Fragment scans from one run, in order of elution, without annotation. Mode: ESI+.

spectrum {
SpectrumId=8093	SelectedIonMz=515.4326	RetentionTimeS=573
{512.7196, 400}
{329.2354, 400}
{143.0197, 999}
{142.1337, 400}
{115.0306, 400}
{102.0011, 200}
{89.0105, 200}
{57.0715, 200}
{53.9112, 200}
{40.0128, 200}
}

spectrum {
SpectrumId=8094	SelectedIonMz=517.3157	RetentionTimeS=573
{473.4257, 999}
{210.1665, 500}
{206.0369, 500}
{202.7758, 500}
{158.7991, 500}
{145.0216, 999}
{143.0197, 500}
{135.0759, 500}
{85.0979, 500}
{70.0175, 500}
}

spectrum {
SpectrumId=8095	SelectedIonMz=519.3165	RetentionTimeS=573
{519.3120, 999}
{517.3282, 112}
{473.1933, 112}
{361.1288, 112}
{233.1603, 112}
{215.2270, 112}
{189.1308, 56}
{179.9957, 56}
{176.9542, 56}
{78.0859, 112}
}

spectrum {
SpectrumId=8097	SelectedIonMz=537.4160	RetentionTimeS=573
{537.4178, 999}
{504.1478, 51}
{416.0532, 51}
{342.0284, 51}
{299.3242, 51}
{282.0620, 205}
{281.0762, 51}
{207.8260, 34}
{147.0733, 51}
{143.0214, 68}
}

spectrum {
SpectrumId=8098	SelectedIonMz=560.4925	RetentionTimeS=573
{537.4146, 609}
{523.9758, 159}
{373.0515, 159}
{236.0447, 159}
{156.0852, 159}
{143.0214, 79}
{131.0732, 79}
{129.9990, 79}
{124.1598, 79}
{46.0655, 999}
}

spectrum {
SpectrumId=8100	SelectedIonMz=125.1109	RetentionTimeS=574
{125.1106, 316}
{110.0912, 316}
{109.0790, 999}
{95.0634, 422}
{81.0531, 211}
{80.0554, 211}
{69.0460, 211}
{62.8862, 211}
{43.0408, 211}
{42.0353, 422}
}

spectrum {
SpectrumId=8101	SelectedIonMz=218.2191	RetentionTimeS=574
{175.9536, 666}
{138.0601, 666}
{131.9678, 666}
{113.1020, 666}
{112.1147, 666}
{108.0788, 666}
{85.0293, 999}
{84.0846, 666}
{75.9081, 666}
{70.0669, 666}
}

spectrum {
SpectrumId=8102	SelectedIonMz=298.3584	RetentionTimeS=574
{241.7249, 234}
{239.1252, 999}
{198.8209, 234}
{193.1216, 586}
{178.1077, 234}
{176.0860, 234}
{166.1034, 586}
{136.0676, 469}
{75.0279, 234}
{61.0125, 234}
}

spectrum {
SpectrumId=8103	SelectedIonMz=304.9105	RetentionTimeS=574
{185.0901, 749}
{184.0800, 749}
{153.1026, 500}
{150.0573, 999}
{124.0847, 500}
{112.0894, 500}
{110.0765, 500}
{86.1005, 500}
{84.0885, 500}
{46.0646, 500}
}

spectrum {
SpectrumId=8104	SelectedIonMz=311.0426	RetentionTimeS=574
{250.9957, 278}
{237.1430, 278}
{223.9799, 562}
{191.1094, 185}
{179.0468, 185}
{173.9942, 185}
{128.0738, 999}
{100.0772, 185}
{57.0726, 185}
{46.0665, 185}
}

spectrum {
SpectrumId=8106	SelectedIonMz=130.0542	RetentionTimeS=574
{84.0833, 999}
{70.0658, 244}
{60.0459, 122}
{58.0503, 61}
{57.0715, 61}
{56.0537, 244}
{49.9054, 61}
{45.0336, 61}
{43.0546, 183}
{41.0425, 183}
}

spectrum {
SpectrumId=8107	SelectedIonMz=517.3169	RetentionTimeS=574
{517.3093, 999}
{468.4182, 166}
{431.6858, 166}
{327.7455, 166}
{244.0443, 166}
{154.8639, 83}
{151.0229, 83}
{150.1469, 83}
{143.0181, 166}
{119.9031, 166}
}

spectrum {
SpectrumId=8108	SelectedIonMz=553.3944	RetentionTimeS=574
{517.3189, 999}
{339.0617, 999}
{334.3965, 999}
{313.1997, 999}
{269.3106, 999}
{175.1976, 500}
{174.0999, 500}
{172.1823, 500}
{71.0479, 999}
{42.0407, 999}
}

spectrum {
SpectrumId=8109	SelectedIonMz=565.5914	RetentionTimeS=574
{565.5913, 999}
{354.2318, 400}
{327.3538, 400}
{310.3385, 400}
{299.3121, 599}
{293.1923, 400}
{282.2887, 799}
{281.2979, 400}
{136.0151, 400}
{40.0012, 400}
}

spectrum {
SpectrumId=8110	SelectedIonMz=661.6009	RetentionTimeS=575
{661.6071, 999}
{296.2758, 171}
{251.2473, 171}
{205.1966, 171}
{154.0151, 171}
{153.8373, 171}
{82.9185, 171}
{79.9070, 171}
{78.9177, 171}
{61.9690, 171}
}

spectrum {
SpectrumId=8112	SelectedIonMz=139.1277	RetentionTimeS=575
{123.0940, 999}
{93.0488, 428}
{91.0600, 214}
{83.0644, 321}
{82.0569, 214}
{81.0441, 214}
{69.0460, 214}
{66.0362, 214}
{56.9674, 428}
{41.0416, 214}
}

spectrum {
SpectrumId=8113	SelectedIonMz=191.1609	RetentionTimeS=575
{170.8073, 73}
{149.1255, 73}
{148.1163, 999}
{145.9997, 73}
{133.0920, 109}
{132.0871, 145}
{124.1659, 73}
{108.9043, 628}
{59.0503, 73}
{44.0525, 73}
}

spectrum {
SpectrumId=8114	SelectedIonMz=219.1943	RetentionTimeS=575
{177.1186, 500}
{176.1548, 749}
{156.0869, 500}
{148.1198, 999}
{146.1016, 500}
{136.9310, 500}
{119.8398, 500}
{106.0487, 500}
{84.0458, 500}
{61.9800, 500}
}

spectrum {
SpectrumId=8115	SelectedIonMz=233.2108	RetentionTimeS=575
{190.1661, 999}
{148.1198, 666}
{134.1089, 666}
{106.9232, 666}
{96.8944, 666}
{77.9306, 666}
{59.9033, 333}
{57.9614, 333}
{48.9390, 333}
{47.9326, 333}
}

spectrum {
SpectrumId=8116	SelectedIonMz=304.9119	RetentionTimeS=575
{232.1119, 999}
{200.0909, 999}
{184.0798, 999}
{152.0746, 999}
{123.0644, 999}
{121.0351, 500}
{116.1411, 500}
{112.9375, 500}
{112.1220, 999}
{74.0450, 999}
}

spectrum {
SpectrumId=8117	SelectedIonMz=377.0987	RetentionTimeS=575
{377.0984, 999}
{371.0641, 999}
{287.0972, 999}
{257.0745, 999}
{144.0432, 500}
{142.9641, 500}
{138.0549, 500}
{132.8700, 500}
{129.9541, 500}
{62.9129, 999}
}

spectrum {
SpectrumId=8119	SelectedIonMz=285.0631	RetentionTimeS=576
{268.1031, 999}
{250.9976, 599}
{241.0826, 599}
{223.9817, 799}
{136.0658, 599}
{87.9990, 400}
{84.9048, 400}
{84.0471, 400}
{76.0992, 400}
{52.9517, 400}
}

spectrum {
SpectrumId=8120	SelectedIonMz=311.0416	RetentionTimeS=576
{251.0042, 359}
{223.9796, 999}
{181.0757, 269}
{180.0728, 359}
{128.0736, 500}
{122.8680, 269}
{110.0719, 269}
{101.0608, 359}
{78.0200, 269}
{57.0693, 448}
}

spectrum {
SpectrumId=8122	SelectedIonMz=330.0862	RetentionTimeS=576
{313.0527, 441}
{312.0762, 325}
{285.0651, 407}
{201.0345, 929}
{101.9145, 163}
{98.9849, 999}
{95.0894, 163}
{94.0698, 163}
{88.0241, 163}
{69.0694, 163}
}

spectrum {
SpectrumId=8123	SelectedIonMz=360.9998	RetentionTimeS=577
{121.9538, 999}
{116.9407, 999}
{111.8930, 999}
{109.1068, 999}
{99.9155, 999}
{86.9292, 999}
{80.9860, 999}
{62.9586, 999}
{57.0736, 999}
{52.9067, 999}
}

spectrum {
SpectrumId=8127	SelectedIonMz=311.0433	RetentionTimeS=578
{250.9883, 437}
{223.9835, 999}
{132.0998, 219}
{128.0766, 333}
{100.0783, 333}
{97.0673, 219}
{83.0527, 219}
{57.0713, 219}
{53.0058, 219}
{46.0683, 219}
}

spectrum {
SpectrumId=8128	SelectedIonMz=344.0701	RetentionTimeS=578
{327.0936, 235}
{174.9962, 155}
{98.9861, 999}
{88.0384, 74}
{57.0713, 56}
{45.0344, 56}
}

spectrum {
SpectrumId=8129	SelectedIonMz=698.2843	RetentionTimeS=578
{369.1385, 999}
{319.8119, 656}
{295.1053, 999}
{221.1029, 656}
{207.0422, 656}
{188.0997, 656}
{176.9033, 656}
{98.8798, 656}
{69.9068, 656}
{68.0023, 656}
}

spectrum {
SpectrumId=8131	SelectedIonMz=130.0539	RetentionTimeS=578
{103.0568, 98}
{102.0449, 98}
{84.0831, 999}
{80.9491, 98}
{70.0656, 516}
{57.0363, 98}
{56.0493, 657}
{43.0545, 150}
{42.0397, 98}
{41.0406, 249}
}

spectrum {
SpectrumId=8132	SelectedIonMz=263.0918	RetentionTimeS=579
{263.0937, 670}
{203.9960, 215}
{185.9778, 999}
{184.9711, 657}
{167.9610, 215}
{157.0820, 215}
{97.0728, 141}
{95.0892, 141}
{87.1007, 282}
{86.0976, 537}
}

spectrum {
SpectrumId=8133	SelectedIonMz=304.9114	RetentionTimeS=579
{270.1015, 761}
{199.0939, 500}
{184.0853, 500}
{180.8164, 500}
{164.1921, 500}
{150.0586, 999}
{133.1064, 500}
{112.0906, 761}
{110.0747, 999}
{46.0693, 500}
}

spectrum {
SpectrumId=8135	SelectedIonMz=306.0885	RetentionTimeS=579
{262.9366, 368}
{243.0481, 491}
{186.0316, 491}
{131.0473, 614}
{130.0549, 964}
{85.0434, 245}
{84.0458, 491}
{76.0415, 999}
{73.0638, 368}
{46.0655, 368}
}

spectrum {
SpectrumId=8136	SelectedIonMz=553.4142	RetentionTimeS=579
{409.2096, 749}
{356.0956, 749}
{355.0833, 749}
{313.1891, 999}
{263.2056, 749}
{182.1930, 500}
{181.9086, 500}
{146.0760, 500}
{137.0922, 500}
{118.8908, 500}
}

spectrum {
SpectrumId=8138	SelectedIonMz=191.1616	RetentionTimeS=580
{174.1385, 75}
{162.1279, 75}
{148.1162, 999}
{132.0806, 151}
{120.0891, 75}
{108.9086, 276}
{91.9539, 75}
{57.0724, 75}
}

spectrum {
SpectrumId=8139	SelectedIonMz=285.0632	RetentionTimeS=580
{252.0583, 999}
{242.9232, 999}
{241.0715, 999}
{193.0977, 999}
{118.9981, 500}
{118.0190, 500}
{111.0397, 500}
{107.8464, 500}
{107.0118, 500}
{55.9894, 999}
}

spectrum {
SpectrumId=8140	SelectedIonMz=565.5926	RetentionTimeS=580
{425.2008, 999}
{327.3480, 999}
{299.3164, 999}
{203.0037, 500}
{201.1318, 500}
{200.0192, 500}
{199.7907, 500}
{196.1996, 500}
{157.9004, 999}
{64.0831, 999}
}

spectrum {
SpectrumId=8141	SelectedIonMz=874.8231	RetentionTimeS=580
{577.5242, 999}
{537.9286, 999}
{510.0174, 999}
{484.7354, 999}
{360.0394, 999}
{353.9930, 999}
{254.3079, 999}
{185.1815, 999}
{172.8298, 999}
{49.0551, 999}
}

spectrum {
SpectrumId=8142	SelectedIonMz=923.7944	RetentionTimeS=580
{923.7870, 999}
{676.4438, 400}
{600.9149, 400}
{576.6802, 400}
{477.1997, 400}
{438.3091, 400}
{377.1035, 400}
{250.0920, 400}
{210.0623, 400}
{203.9138, 400}
}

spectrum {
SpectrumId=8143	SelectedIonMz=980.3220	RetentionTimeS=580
{980.3354, 999}
{503.1377, 460}
{454.5061, 306}
{429.1104, 613}
{295.2093, 306}
{280.8755, 306}
{263.1007, 306}
{142.9304, 306}
{114.9054, 306}
{103.1153, 306}
}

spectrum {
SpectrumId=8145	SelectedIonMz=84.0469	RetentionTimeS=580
{84.0432, 666}
{68.0349, 333}
{66.0899, 666}
{56.0504, 666}
{54.0278, 333}
{46.0369, 333}
{44.0636, 333}
{43.0176, 666}
{42.0370, 999}
{41.0398, 666}
}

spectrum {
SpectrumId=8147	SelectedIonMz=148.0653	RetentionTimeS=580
{106.9086, 143}
{85.0473, 178}
{84.0458, 999}
{56.0536, 143}
{41.0398, 143}
}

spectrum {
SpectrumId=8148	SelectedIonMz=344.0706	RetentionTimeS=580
{328.9316, 292}
{327.0939, 439}
{280.7014, 292}
{174.9983, 292}
{153.0797, 292}
{133.0660, 292}
{98.9862, 999}
{84.0471, 439}
{47.9569, 146}
{46.0674, 292}
}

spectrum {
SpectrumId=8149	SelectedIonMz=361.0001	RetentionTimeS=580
{174.0310, 999}
{159.0912, 500}
{148.9796, 500}
{144.9724, 500}
{135.0839, 500}
{126.0175, 500}
{102.0478, 500}
{98.9848, 999}
{88.1216, 500}
{84.0883, 500}
}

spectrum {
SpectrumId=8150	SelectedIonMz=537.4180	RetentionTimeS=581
{537.4139, 999}
{504.1282, 371}
{416.0526, 371}
{415.0642, 248}
{282.0710, 495}
{278.9945, 248}
{171.0019, 124}
{147.8923, 124}
{147.0237, 124}
{135.9592, 124}
}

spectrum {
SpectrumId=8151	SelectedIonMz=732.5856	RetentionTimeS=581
{700.4633, 999}
{676.2905, 999}
{551.2405, 999}
{537.4269, 999}
{346.2724, 999}
{290.3400, 999}
{210.9841, 999}
{184.0873, 999}
{163.9655, 999}
{56.9780, 999}
}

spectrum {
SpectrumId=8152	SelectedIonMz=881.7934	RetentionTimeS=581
{881.8000, 999}
{563.9338, 280}
{546.5059, 280}
{508.8059, 280}
{503.3680, 280}
{309.9222, 280}
{250.0765, 280}
{210.8045, 280}
{173.1792, 280}
{160.0463, 280}
}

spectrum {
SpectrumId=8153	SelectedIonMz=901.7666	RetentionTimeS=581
{901.7640, 999}
{602.5492, 500}
{471.9523, 333}
{436.5339, 333}
{430.0805, 333}
{391.0755, 333}
{287.7309, 333}
{260.1049, 333}
{240.2496, 333}
{223.9375, 333}
}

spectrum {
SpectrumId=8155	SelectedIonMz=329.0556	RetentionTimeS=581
{98.9862, 999}
}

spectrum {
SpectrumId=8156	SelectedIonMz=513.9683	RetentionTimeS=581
{424.9025, 445}
{406.8819, 999}
{173.9161, 178}
{173.0516, 178}
{137.0313, 178}
{130.1608, 178}
{123.0191, 178}
{98.9862, 178}
{57.0024, 178}
{45.9883, 178}
}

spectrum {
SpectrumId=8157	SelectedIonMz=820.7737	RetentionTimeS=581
{521.4689, 999}
{314.2570, 666}
{266.9858, 666}
{261.2258, 666}
{212.1308, 666}
{190.1931, 666}
{177.9143, 666}
{145.1535, 666}
{97.9903, 666}
{96.9650, 666}
}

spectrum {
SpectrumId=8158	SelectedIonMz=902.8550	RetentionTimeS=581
{603.5604, 999}
{299.8711, 261}
{297.7551, 174}
{279.1823, 174}
{272.1914, 174}
{268.9113, 174}
{200.9067, 174}
{135.8314, 174}
{113.8833, 174}
{42.9881, 174}
}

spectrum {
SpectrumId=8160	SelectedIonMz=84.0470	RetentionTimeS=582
{84.0470, 692}
{56.0514, 217}
{50.9160, 54}
{49.0265, 54}
{45.0637, 54}
{44.9628, 54}
{43.0194, 271}
{42.0342, 999}
{41.0379, 271}
{40.0429, 54}
}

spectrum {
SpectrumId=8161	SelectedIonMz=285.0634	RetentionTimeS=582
{268.1211, 999}
{253.0766, 999}
{139.1384, 999}
{125.9732, 500}
{124.1078, 500}
{120.8727, 500}
{118.0067, 500}
{114.9324, 500}
{113.1076, 500}
{101.9569, 999}
}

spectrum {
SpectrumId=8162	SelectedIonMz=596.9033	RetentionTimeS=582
{578.9196, 666}
{504.4180, 666}
{500.9174, 999}
{386.4587, 666}
{211.0247, 666}
{200.8109, 666}
{165.8404, 666}
{125.1402, 666}
{97.0327, 666}
{83.9350, 666}
}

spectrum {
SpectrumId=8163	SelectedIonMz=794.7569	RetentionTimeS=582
{523.4954, 749}
{521.4716, 999}
{341.7080, 500}
{250.2341, 500}
{222.9226, 500}
{215.0245, 500}
{184.8927, 500}
{125.9874, 500}
{89.9862, 500}
{80.0790, 500}
}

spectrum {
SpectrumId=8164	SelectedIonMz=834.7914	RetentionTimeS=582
{563.5328, 999}
{307.0561, 666}
{302.0822, 666}
{260.2067, 666}
{236.7875, 666}
{229.8944, 666}
{219.0202, 666}
{213.8864, 666}
{94.1023, 666}
{51.8934, 666}
}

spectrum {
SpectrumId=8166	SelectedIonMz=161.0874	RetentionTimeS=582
{120.0598, 999}
{109.0993, 999}
{106.0674, 999}
{84.0831, 999}
{67.0369, 500}
{66.0339, 999}
{59.9075, 500}
{53.0181, 500}
{47.9014, 500}
{42.0342, 500}
}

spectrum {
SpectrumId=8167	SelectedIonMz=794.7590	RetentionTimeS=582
{521.4780, 999}
{495.4468, 999}
{481.8124, 999}
{461.7371, 999}
{368.2426, 999}
{347.9268, 999}
{264.3284, 999}
{230.8885, 999}
{201.0440, 999}
{172.9295, 999}
}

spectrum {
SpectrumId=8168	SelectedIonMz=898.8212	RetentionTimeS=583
{898.8113, 799}
{601.5486, 599}
{599.5201, 999}
{521.4556, 400}
{386.9478, 400}
{373.2108, 400}
{364.4016, 400}
{314.2343, 400}
{150.8671, 400}
{125.1024, 400}
}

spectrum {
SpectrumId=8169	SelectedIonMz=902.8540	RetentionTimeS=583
{902.8649, 296}
{605.5778, 107}
{603.5563, 999}
{601.5245, 107}
{355.0883, 72}
{338.9935, 72}
{280.3221, 72}
{265.2592, 72}
{231.1491, 72}
{217.9130, 72}
}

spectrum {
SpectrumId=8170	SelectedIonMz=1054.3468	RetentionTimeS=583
{503.1248, 749}
{355.0830, 999}
{349.6722, 500}
{319.7038, 500}
{293.7163, 500}
{192.9609, 500}
{186.7894, 500}
{101.0211, 500}
{87.1060, 500}
{55.9094, 500}
}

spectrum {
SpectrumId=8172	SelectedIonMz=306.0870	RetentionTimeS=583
{243.0549, 446}
{177.0363, 744}
{131.0474, 595}
{130.0566, 595}
{85.0383, 446}
{76.0428, 999}
{66.8933, 298}
{62.0354, 298}
{57.0725, 298}
{55.0553, 298}
}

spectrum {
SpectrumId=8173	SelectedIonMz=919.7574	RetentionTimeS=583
{919.7514, 999}
{295.1227, 169}
{247.1428, 113}
{194.8929, 113}
{193.8172, 113}
{187.8033, 113}
{184.2381, 113}
{180.7865, 113}
{178.8473, 113}
{174.8422, 113}
}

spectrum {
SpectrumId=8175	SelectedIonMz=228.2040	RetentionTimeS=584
{174.2091, 999}
{152.8799, 999}
{150.0003, 999}
{145.8537, 999}
{129.1064, 999}
{120.1601, 999}
{106.8549, 999}
{97.1034, 999}
{92.9635, 999}
{61.0739, 999}
}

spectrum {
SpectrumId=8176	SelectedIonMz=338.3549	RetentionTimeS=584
{303.3248, 999}
{260.9444, 999}
{95.0893, 500}
{88.0755, 500}
{87.0484, 500}
{83.0862, 999}
{82.9300, 500}
{81.0745, 500}
{73.9833, 500}
{71.0869, 500}
}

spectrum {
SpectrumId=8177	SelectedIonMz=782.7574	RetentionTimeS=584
{643.4557, 999}
{551.8184, 999}
{539.5046, 999}
{452.2413, 999}
{309.2967, 999}
{168.2054, 999}
{149.9728, 999}
{95.8569, 999}
{60.9169, 999}
{50.0643, 999}
}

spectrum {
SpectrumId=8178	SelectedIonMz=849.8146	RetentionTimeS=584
{578.5384, 999}
{550.5118, 666}
{537.7465, 666}
{514.9237, 666}
{495.4695, 666}
{401.2773, 666}
{384.9881, 666}
{346.9686, 666}
{320.8814, 666}
{95.9285, 666}
}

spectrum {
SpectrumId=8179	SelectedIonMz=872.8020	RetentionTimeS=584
{855.8076, 500}
{769.3967, 500}
{713.1484, 500}
{599.5142, 999}
{575.5507, 500}
{502.5866, 500}
{434.8006, 500}
{341.1373, 500}
{299.2388, 500}
{233.1215, 250}
}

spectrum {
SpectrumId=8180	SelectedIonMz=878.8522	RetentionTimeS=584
{852.2139, 999}
{777.3030, 999}
{664.5158, 999}
{605.5649, 999}
{577.5383, 999}
{524.1813, 999}
{396.7575, 500}
{395.7560, 500}
{322.3230, 999}
{167.9686, 999}
}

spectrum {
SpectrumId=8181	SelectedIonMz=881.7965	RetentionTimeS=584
{866.2822, 999}
{765.1768, 999}
{643.9335, 999}
{587.6025, 999}
{496.7467, 999}
{435.7946, 999}
{282.1373, 500}
{219.2785, 999}
{179.2064, 999}
{85.0098, 999}
}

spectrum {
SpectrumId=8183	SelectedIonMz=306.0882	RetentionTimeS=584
{258.2111, 999}
{189.0841, 999}
{181.0622, 999}
{131.0553, 500}
{130.0517, 500}
{129.8562, 999}
{125.8376, 500}
{92.0159, 999}
{76.0427, 999}
{74.0086, 999}
}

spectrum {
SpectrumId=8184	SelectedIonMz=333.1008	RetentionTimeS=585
{291.8912, 666}
{269.7183, 666}
{136.0689, 999}
{124.8919, 333}
{123.0642, 999}
{120.8341, 333}
{111.0945, 333}
{110.0069, 333}
{101.0183, 666}
{98.9903, 666}
}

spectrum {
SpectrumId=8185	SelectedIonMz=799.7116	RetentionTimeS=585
{799.7009, 999}
{796.1042, 400}
{733.7977, 400}
{679.3965, 400}
{674.7925, 400}
{649.5225, 400}
{586.2263, 400}
{371.0204, 200}
{283.9836, 200}
{166.8610, 400}
}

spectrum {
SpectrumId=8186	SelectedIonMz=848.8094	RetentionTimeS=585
{848.7989, 999}
{577.5612, 531}
{575.5365, 708}
{549.4994, 885}
{276.0491, 354}
{224.0257, 354}
{218.9163, 354}
{130.0549, 354}
{96.0592, 354}
{52.9864, 354}
}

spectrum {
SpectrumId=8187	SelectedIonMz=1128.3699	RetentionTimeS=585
{429.0986, 999}
{261.2166, 500}
{237.1294, 500}
{233.8298, 500}
{223.0906, 500}
{217.9463, 500}
{178.1242, 500}
{162.0759, 500}
{160.9632, 500}
{156.0410, 500}
}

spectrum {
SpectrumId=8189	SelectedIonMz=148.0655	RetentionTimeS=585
{106.9071, 95}
{85.0472, 120}
{84.0458, 999}
{56.0504, 202}
{41.0397, 115}
}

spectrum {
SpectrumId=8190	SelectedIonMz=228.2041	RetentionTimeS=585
{109.1023, 300}
{95.0892, 999}
{81.0731, 400}
{78.9911, 300}
{67.0554, 799}
{57.0353, 200}
{56.0546, 200}
{55.0574, 300}
{46.0664, 200}
{41.0406, 200}
}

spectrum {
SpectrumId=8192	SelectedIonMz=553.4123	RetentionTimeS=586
{553.4141, 999}
{384.2219, 749}
{355.8970, 500}
{353.3854, 500}
{325.0182, 500}
{313.1893, 749}
{283.0539, 500}
{226.1872, 500}
{224.0028, 500}
{205.9580, 500}
}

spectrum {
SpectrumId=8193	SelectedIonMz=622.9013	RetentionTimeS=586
{622.9101, 999}
{604.8804, 999}
{508.9013, 500}
{490.5268, 500}
{421.1451, 500}
{351.0538, 500}
{300.9357, 500}
{291.1813, 500}
{152.9442, 500}
{125.0193, 500}
}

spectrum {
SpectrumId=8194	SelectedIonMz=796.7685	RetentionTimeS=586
{565.2932, 666}
{552.0363, 666}
{551.5279, 666}
{523.9593, 666}
{523.5059, 999}
{463.7633, 666}
{459.1564, 666}
{432.2489, 666}
{197.7876, 666}
{106.1312, 666}
}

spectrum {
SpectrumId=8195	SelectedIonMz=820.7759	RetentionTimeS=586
{549.5264, 999}
{270.0488, 400}
{237.2271, 400}
{237.0951, 400}
{199.8743, 400}
{177.8600, 400}
{161.0293, 400}
{143.1776, 400}
{106.8782, 400}
{97.1270, 400}
}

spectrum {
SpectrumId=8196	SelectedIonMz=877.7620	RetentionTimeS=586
{877.7695, 999}
{604.5659, 503}
{578.5519, 671}
{248.0340, 336}
{240.1670, 336}
{236.1590, 336}
{124.1205, 336}
{115.9882, 336}
{89.0582, 336}
{50.0454, 336}
}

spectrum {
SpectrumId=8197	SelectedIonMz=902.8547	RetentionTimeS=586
{603.5538, 999}
{601.5392, 211}
{276.3040, 141}
{271.7373, 141}
{266.0842, 141}
{257.3179, 141}
{197.0452, 141}
{170.9616, 141}
{118.8542, 141}
{75.0168, 141}
}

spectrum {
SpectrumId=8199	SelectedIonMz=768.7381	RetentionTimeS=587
{672.9254, 603}
{638.4709, 603}
{523.4897, 999}
{495.4539, 792}
{180.8809, 603}
{137.8717, 396}
{134.9827, 396}
{126.1185, 396}
{120.0215, 396}
{108.9219, 396}
}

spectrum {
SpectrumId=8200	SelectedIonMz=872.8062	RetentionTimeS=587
{855.7829, 999}
{599.5141, 761}
{575.5405, 999}
{293.0019, 500}
{283.7661, 500}
{245.2420, 500}
{226.1534, 500}
{221.9776, 500}
{155.1874, 500}
{139.9837, 500}
}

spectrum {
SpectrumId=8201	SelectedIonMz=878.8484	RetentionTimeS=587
{605.5926, 542}
{579.5563, 999}
{577.5518, 897}
{238.9185, 356}
{218.2600, 356}
{189.8755, 356}
{121.0722, 356}
{116.8859, 356}
{101.9343, 356}
{81.1175, 356}
}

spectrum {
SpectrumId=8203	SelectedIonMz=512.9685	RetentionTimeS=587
{423.9070, 495}
{405.8766, 999}
{180.9056, 196}
{176.1642, 196}
{130.8914, 196}
{113.9209, 196}
{83.9454, 196}
{77.1054, 196}
{61.0454, 196}
{60.9181, 196}
}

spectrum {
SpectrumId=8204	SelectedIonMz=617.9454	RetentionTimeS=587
{528.8769, 296}
{510.8564, 999}
{237.9572, 194}
{215.9120, 194}
{131.1746, 194}
{110.0381, 194}
{109.0731, 194}
{108.8560, 194}
{71.9498, 194}
{58.9133, 194}
}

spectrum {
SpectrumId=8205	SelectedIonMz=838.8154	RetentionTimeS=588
{565.5408, 999}
{223.2568, 396}
{210.1604, 396}
{159.0914, 396}
{154.8586, 396}
{128.9404, 396}
{94.0330, 396}
{93.0869, 396}
{90.9046, 396}
{87.9055, 396}
}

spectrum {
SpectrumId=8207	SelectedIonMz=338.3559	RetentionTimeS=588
{210.9904, 666}
{135.1232, 666}
{111.0843, 666}
{107.0905, 666}
{95.0894, 666}
{83.0875, 666}
{81.0707, 999}
{69.0752, 333}
{60.9170, 333}
{55.9348, 333}
}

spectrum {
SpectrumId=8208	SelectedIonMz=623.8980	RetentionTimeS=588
{242.0963, 999}
{221.0950, 999}
{141.1184, 500}
{132.9657, 500}
{131.8870, 500}
{126.8599, 500}
{117.0334, 500}
{111.1184, 500}
{83.0875, 999}
{41.0263, 999}
}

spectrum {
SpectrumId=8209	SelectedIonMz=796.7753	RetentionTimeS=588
{573.4355, 500}
{551.5316, 749}
{537.5057, 999}
{523.4997, 500}
{509.4692, 500}
{495.4166, 500}
{430.1393, 500}
{353.8930, 500}
{213.0860, 500}
{174.9241, 500}
}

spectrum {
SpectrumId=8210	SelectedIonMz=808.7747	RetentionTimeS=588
{614.1794, 999}
{598.7164, 999}
{551.5183, 999}
{535.4907, 999}
{523.4997, 999}
{483.1192, 999}
{278.9503, 999}
{261.8693, 999}
{230.7907, 999}
{69.0402, 999}
}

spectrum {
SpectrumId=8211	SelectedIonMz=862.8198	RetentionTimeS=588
{862.8322, 999}
{794.6510, 666}
{779.8248, 666}
{718.2696, 666}
{563.5240, 999}
{462.0703, 666}
{389.1523, 666}
{374.2548, 333}
{355.2744, 666}
{128.8542, 666}
}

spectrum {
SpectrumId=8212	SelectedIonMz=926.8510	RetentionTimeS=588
{926.8621, 999}
{617.0840, 666}
{584.4694, 666}
{517.7853, 666}
{451.5186, 666}
{445.0379, 666}
{329.7073, 666}
{323.2802, 666}
{310.3656, 666}
{46.0655, 666}
}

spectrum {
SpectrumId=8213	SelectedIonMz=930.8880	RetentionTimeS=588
{930.8797, 999}
{631.6008, 500}
{603.5749, 500}
{586.9829, 500}
{515.4024, 500}
{465.3448, 500}
{360.6642, 500}
{198.9635, 500}
{131.0684, 500}
{95.9657, 500}
}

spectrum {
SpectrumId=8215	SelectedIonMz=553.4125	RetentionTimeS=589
{553.4106, 999}
{544.9597, 999}
{465.3140, 999}
{404.7727, 999}
{322.1563, 999}
{133.8600, 500}
{133.0612, 500}
{113.0749, 500}
{62.9118, 500}
{42.9099, 999}
}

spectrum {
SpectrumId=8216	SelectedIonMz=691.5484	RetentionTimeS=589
{491.5574, 999}
{343.9932, 999}
{189.0726, 500}
{176.9540, 500}
{163.1944, 500}
{162.1941, 500}
{158.1532, 500}
{149.1134, 500}
{141.1584, 500}
{137.1712, 500}
}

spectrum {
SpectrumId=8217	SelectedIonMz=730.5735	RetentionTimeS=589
{575.0886, 999}
{545.5142, 999}
{508.0771, 999}
{495.5538, 999}
{492.0374, 999}
{482.8346, 999}
{190.8954, 999}
{184.0797, 999}
{82.8672, 999}
{70.0221, 999}
}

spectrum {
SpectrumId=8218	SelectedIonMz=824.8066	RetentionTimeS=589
{551.5310, 999}
{418.8839, 500}
{406.4908, 500}
{288.1459, 500}
{286.0908, 500}
{266.8848, 500}
{249.0287, 500}
{204.0584, 500}
{107.8509, 500}
{64.9716, 500}
}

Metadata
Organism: Homo sapiens
Mass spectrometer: ABI Sciex 6600 TripleTOF
Study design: Untargeted metabolomics of MCF-7 breast cancer cells comparing control cells with YEATS4 knockdown cells. The study tests how this histone crotonylation reader affects fatty acid metabolism. Pooled QC samples were also run.
Genotype: wild type
Strain: MCF-7
Material: breast cancer cells
Sample: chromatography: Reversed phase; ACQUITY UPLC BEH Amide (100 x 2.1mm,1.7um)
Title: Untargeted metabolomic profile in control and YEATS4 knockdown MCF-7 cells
